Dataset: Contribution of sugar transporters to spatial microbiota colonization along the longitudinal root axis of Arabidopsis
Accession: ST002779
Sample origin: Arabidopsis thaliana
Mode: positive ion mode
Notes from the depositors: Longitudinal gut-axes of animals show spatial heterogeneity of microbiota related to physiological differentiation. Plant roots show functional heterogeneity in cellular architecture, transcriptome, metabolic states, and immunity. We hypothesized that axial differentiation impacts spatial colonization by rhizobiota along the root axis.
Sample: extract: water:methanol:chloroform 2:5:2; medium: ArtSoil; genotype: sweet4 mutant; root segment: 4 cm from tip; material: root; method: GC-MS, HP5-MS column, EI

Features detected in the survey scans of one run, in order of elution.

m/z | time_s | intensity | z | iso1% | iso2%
112.1 | 527 | 2.3e3 | - | - | -
195.0 | 527 | 1.3e3 | - | - | -
185.0 | 528 | 1.7e3 | - | - | -
152.9 | 528 | 1.5e3 | - | - | -
429.1 | 528 | 1.7e3 | - | - | -
342.9 | 528 | 1.3e3 | - | - | -
341.0 | 528 | 3.3e3 | 1 | 33 | -
106.0 | 530 | 4.2e3 | - | - | -
180.0 | 530 | 1.1e4 | 1 | 18 | 6
136.0 | 530 | 6.2e3 | - | - | -
157.0 | 531 | 1.3e3 | - | - | -
173.0 | 531 | 4.3e3 | 1 | 16 | -
129.0 | 531 | 4.2e3 | - | - | -
218.0 | 532 | 1.9e3 | - | - | -
158.1 | 532 | 9.3e3 | 1 | 17 | 9
146.1 | 532 | 2.9e3 | - | - | -
211.0 | 532 | 1.6e3 | - | - | -
117.0 | 532 | 5.6e3 | - | - | -
219.0 | 532 | 2.7e3 | - | - | -
100.0 | 533 | 2.7e3 | - | - | -
155.1 | 533 | 2.3e3 | - | - | -
183.0 | 533 | 2.1e3 | - | - | -
142.1 | 535 | 2.7e3 | - | - | -
341.0 | 536 | 2.5e3 | - | - | -
429.0 | 536 | 1.6e3 | 1 | 36 | 28
160.1 | 536 | 1.2e4 | 1 | 20 | 7
156.1 | 536 | 3.6e3 | - | - | -
85.1 | 536 | 9.7e3 | - | - | -
71.1 | 536 | 9.2e3 | - | - | -
99.1 | 536 | 3.0e3 | - | - | -
155.1 | 536 | 2.0e3 | - | - | -
154.0 | 536 | 1.4e3 | - | - | -
84.1 | 536 | 4.1e3 | - | - | -
141.1 | 536 | 2.4e3 | - | - | -
97.0 | 536 | 2.0e3 | - | - | -
83.0 | 536 | 1.7e3 | - | - | -
66.9 | 537 | 1.5e3 | - | - | -
117.0 | 540 | 6.9e3 | - | - | -
185.0 | 540 | 1.4e3 | - | - | -
203.0 | 540 | 1.7e3 | - | - | -
256.0 | 540 | 2.8e3 | 1 | 16 | -
162.0 | 540 | 1.9e3 | - | - | -
112.0 | 541 | 3.2e3 | - | - | -
86.0 | 541 | 3.9e3 | - | - | -
276.1 | 541 | 2.0e3 | 1 | 30 | -
100.0 | 542 | 2.5e3 | - | - | -
133.0 | 542 | 6.6e3 | - | - | -
173.0 | 542 | 5.5e3 | - | - | -
143.0 | 542 | 1.4e3 | - | - | -
172.0 | 542 | 8.8e3 | - | - | -
129.0 | 542 | 5.8e3 | - | - | -
116.0 | 542 | 4.1e3 | - | - | -
218.0 | 542 | 2.6e3 | - | - | -
61.0 | 542 | 2.3e3 | - | - | -
145.0 | 542 | 1.7e3 | - | - | -
262.0 | 542 | 1.5e3 | 1 | 28 | -
111.0 | 543 | 2.1e3 | - | - | -
81.0 | 543 | 1.5e3 | - | - | -
183.0 | 543 | 5.5e3 | - | - | -
156.0 | 543 | 2.6e3 | - | - | -
109.0 | 543 | 2.3e3 | - | - | -
68.0 | 543 | 1.3e3 | - | - | -
217.0 | 543 | 1.6e3 | - | - | -
98.0 | 545 | 2.5e3 | - | - | -
433.1 | 545 | 1.3e3 | 1 | 29 | -
344.9 | 546 | 1.7e3 | 1 | 19 | -
190.9 | 546 | 1.6e3 | - | - | -
310.9 | 546 | 1.5e3 | - | - | -
266.9 | 546 | 1.4e3 | - | - | -
240.0 | 546 | 2.5e3 | 1 | 23 | 15
179.0 | 546 | 1.5e3 | - | - | -
146.0 | 546 | 1.4e3 | - | - | -
144.0 | 547 | 4.5e3 | - | - | -
101.0 | 547 | 4.4e3 | - | - | -
328.0 | 547 | 2.4e3 | 1 | 28 | -
274.1 | 547 | 1.7e3 | - | - | -
141.1 | 548 | 1.4e3 | - | - | -
113.1 | 548 | 7.8e3 | - | - | -
99.1 | 548 | 5.1e3 | - | - | -
84.1 | 548 | 5.0e3 | - | - | -
70.1 | 548 | 4.8e3 | - | - | -
155.1 | 548 | 3.6e3 | - | - | -
83.0 | 548 | 2.9e3 | - | - | -
169.1 | 548 | 2.6e3 | 1 | 20 | -
112.1 | 548 | 2.3e3 | - | - | -
111.0 | 548 | 1.6e3 | - | - | -
114.0 | 548 | 1.4e3 | - | - | -
131.1 | 549 | 1.2e4 | - | - | -
239.0 | 549 | 2.9e3 | - | - | -
203.0 | 549 | 2.5e3 | - | - | -
185.0 | 549 | 1.8e3 | - | - | -
151.0 | 549 | 1.5e3 | - | - | -
254.1 | 549 | 7.7e3 | 1 | 21 | 9
201.0 | 549 | 1.4e3 | - | - | -
180.0 | 549 | 3.9e3 | 1 | 22 | 12
136.0 | 549 | 1.6e3 | - | - | -
261.0 | 550 | 1.7e3 | 1 | 17 | -
217.0 | 551 | 1.3e3 | - | - | -
341.0 | 552 | 1.3e3 | - | - | -
183.0 | 553 | 3.1e3 | - | - | -
